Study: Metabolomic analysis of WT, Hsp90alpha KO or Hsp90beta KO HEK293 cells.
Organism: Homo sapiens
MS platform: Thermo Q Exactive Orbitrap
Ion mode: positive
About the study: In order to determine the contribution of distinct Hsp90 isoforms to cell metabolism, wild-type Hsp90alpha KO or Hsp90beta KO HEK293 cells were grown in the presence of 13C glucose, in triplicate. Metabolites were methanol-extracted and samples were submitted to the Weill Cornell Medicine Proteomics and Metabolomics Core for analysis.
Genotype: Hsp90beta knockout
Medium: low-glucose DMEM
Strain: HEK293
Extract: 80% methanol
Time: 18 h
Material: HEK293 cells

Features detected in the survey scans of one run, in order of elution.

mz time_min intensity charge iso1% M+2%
151.070 12.57 5.4e4 - - -
658.740 12.57 4.1e4 - - -
206.066 12.57 2.9e4 - - -
115.048 12.57 2.9e4 - - -
263.052 12.57 2.6e4 - - -
149.023 12.57 2.5e4 - - -
248.043 12.57 2.4e4 - - -
203.150 12.59 2.0e5 - - -
283.019 12.59 1.5e5 - - -
290.145 12.59 3.6e4 - - -
290.073 12.59 2.8e4 - - -
262.139 12.61 4.7e4 - - -
93.065 12.61 3.1e4 - - -
573.820 12.63 3.6e4 - - -
439.842 12.63 2.7e4 - - -
110.071 12.63 2.7e4 - - -
208.072 12.63 2.5e4 - - -
333.086 12.65 5.1e4 - - -
355.091 12.65 3.3e4 - - -
246.036 12.65 2.8e4 - - -
578.775 12.65 2.6e4 - - -
239.139 12.67 6.9e4 - - -
415.885 12.67 3.8e4 - - -
284.083 12.69 1.2e5 - - -
247.040 12.69 2.8e4 - - -
432.104 12.69 2.4e4 - - -
267.057 12.71 2.5e5 - - -
289.039 12.71 1.9e5 - - -
261.037 12.71 1.3e5 - - -
322.070 12.71 4.7e4 - - -
133.059 12.71 2.8e4 - - -
245.033 12.71 2.5e4 - - -
289.114 12.71 2.5e4 - - -
460.824 12.73 1.4e5 - - -
182.081 12.73 2.9e4 - - -
263.043 12.73 2.4e4 - - -
145.097 12.76 7.0e4 - - -
358.876 12.76 6.8e4 - - -
184.065 12.76 4.1e4 - - -
224.022 12.76 3.3e4 - - -
